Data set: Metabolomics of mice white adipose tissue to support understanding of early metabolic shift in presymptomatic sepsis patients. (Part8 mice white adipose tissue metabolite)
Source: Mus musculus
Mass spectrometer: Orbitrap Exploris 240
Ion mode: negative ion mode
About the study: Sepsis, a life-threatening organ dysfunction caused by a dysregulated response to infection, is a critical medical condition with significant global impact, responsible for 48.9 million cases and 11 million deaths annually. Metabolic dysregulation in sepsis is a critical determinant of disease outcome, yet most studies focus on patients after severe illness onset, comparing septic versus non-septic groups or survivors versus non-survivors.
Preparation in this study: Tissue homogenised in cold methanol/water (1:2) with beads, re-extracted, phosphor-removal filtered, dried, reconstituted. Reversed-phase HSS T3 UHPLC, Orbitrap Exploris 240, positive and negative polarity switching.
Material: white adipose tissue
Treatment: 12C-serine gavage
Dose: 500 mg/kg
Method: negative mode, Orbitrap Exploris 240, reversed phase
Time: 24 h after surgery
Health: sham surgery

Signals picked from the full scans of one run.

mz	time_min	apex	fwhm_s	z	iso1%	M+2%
793.691	11.31	3.9e4	8	-	-	-
507.876	11.31	3.1e4	9	-	-	-
248.922	11.31	2.8e4	5	-	-	-
535.807	11.32	3.9e4	6	-	-	-
748.724	11.32	3.7e4	16	-	-	-
321.889	11.32	2.8e4	9	-	-	-
178.904	11.33	4.2e4	20	-	-	-
147.942	11.33	3.8e4	28	-	-	-
189.940	11.33	3.4e4	18	-	-	-
483.792	11.33	3.4e4	11	-	-	-
348.839	11.33	3.4e4	14	-	-	-
141.936	11.33	3.3e4	7	-	-	-
238.858	11.34	4.3e4	124	-	-	-
616.768	11.34	3.3e4	4	-	-	-
407.879	11.35	3.8e4	12	-	-	-
330.827	11.35	3.6e4	9	-	-	-
209.929	11.35	2.7e4	16	-	-	-
201.867	11.35	2.6e4	5	-	-	-
219.951	11.36	1.2e5	15	-	-	-
102.934	11.36	8.5e4	9	-	-	-
624.707	11.36	4.6e4	46	-	-	-
390.873	11.36	4.2e4	32	-	-	-
181.907	11.36	3.5e4	4	-	-	-
822.727	11.36	3.0e4	8	-	-	-
251.915	11.36	2.7e4	8	-	-	-
342.854	11.38	4.2e4	18	-	-	-
221.842	11.38	3.5e4	39	-	-	-
256.920	11.38	3.4e4	12	-	-	-
276.896	11.38	3.3e4	3	-	-	-
556.720	11.38	3.2e4	11	-	-	-
815.680	11.38	3.0e4	5	-	-	-
308.864	11.39	4.9e4	71	-	-	-
119.033	11.39	3.2e4	16	-	-	-
292.883	11.39	2.8e4	7	-	-	-
259.872	11.39	2.8e4	5	-	-	-
231.871	11.40	3.9e4	58	-	-	-
538.801	11.40	3.7e4	24	-	-	-
617.768	11.40	3.4e4	23	-	-	-
186.888	11.40	3.2e4	9	-	-	-
318.798	11.41	4.9e4	66	-	-	-
